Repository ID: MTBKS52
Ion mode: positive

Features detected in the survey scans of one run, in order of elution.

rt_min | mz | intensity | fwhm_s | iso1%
0.56 | 118.946 | 1.2e1 | 6 | -
0.57 | 155.001 | 2.3e1 | 4 | -
0.57 | 184.982 | 6.1e0 | 4 | -
0.57 | 102.014 | 5.1e0 | 12 | -
0.61 | 145.939 | 1.4e1 | 6 | -
0.61 | 107.953 | 6.1e0 | 5 | -
0.64 | 135.949 | 1.5e1 | 6 | -
0.65 | 185.985 | 1.2e1 | 7 | -
0.65 | 186.953 | 1.1e1 | 6 | -
0.65 | 114.970 | 8.1e0 | 3 | -
0.68 | 146.170 | 3.2e1 | 6 | -
0.68 | 112.118 | 6.1e0 | 3 | -
0.69 | 105.005 | 2.4e1 | 4 | -
0.70 | 524.907 | 4.4e1 | 4 | -
0.70 | 557.862 | 4.4e1 | 3 | -
0.70 | 674.820 | 4.0e1 | 3 | -
0.70 | 785.814 | 2.6e1 | 3 | -
0.70 | 171.072 | 2.6e1 | 3 | -
0.70 | 117.946 | 2.6e1 | 4 | -
0.70 | 452.908 | 2.3e1 | 3 | -
0.70 | 588.815 | 1.7e1 | 3 | -
0.70 | 116.987 | 1.7e1 | 4 | -
0.70 | 899.795 | 1.3e1 | 3 | -
0.70 | 145.035 | 1.1e1 | 4 | -
0.71 | 100.027 | 4.6e1 | 4 | -
0.71 | 330.859 | 3.9e1 | 3 | -
0.71 | 123.043 | 3.7e1 | 3 | -
0.71 | 612.890 | 3.3e1 | 3 | -
0.71 | 189.099 | 3.2e1 | 4 | -
0.71 | 587.824 | 2.3e1 | 4 | -
0.71 | 261.031 | 1.3e1 | 4 | -
0.71 | 907.766 | 9.1e0 | 3 | -
0.71 | 159.995 | 8.1e0 | 4 | -
0.71 | 798.792 | 6.1e0 | 4 | -
0.72 | 327.899 | 3.2e1 | 3 | -
0.72 | 443.876 | 2.9e1 | 4 | -
0.72 | 149.049 | 1.4e1 | 3 | -
0.74 | 115.991 | 1.6e1 | 4 | -
0.78 | 1099.513 | 4.7e1 | 2 | -
0.79 | 1115.492 | 4.3e1 | 2 | -
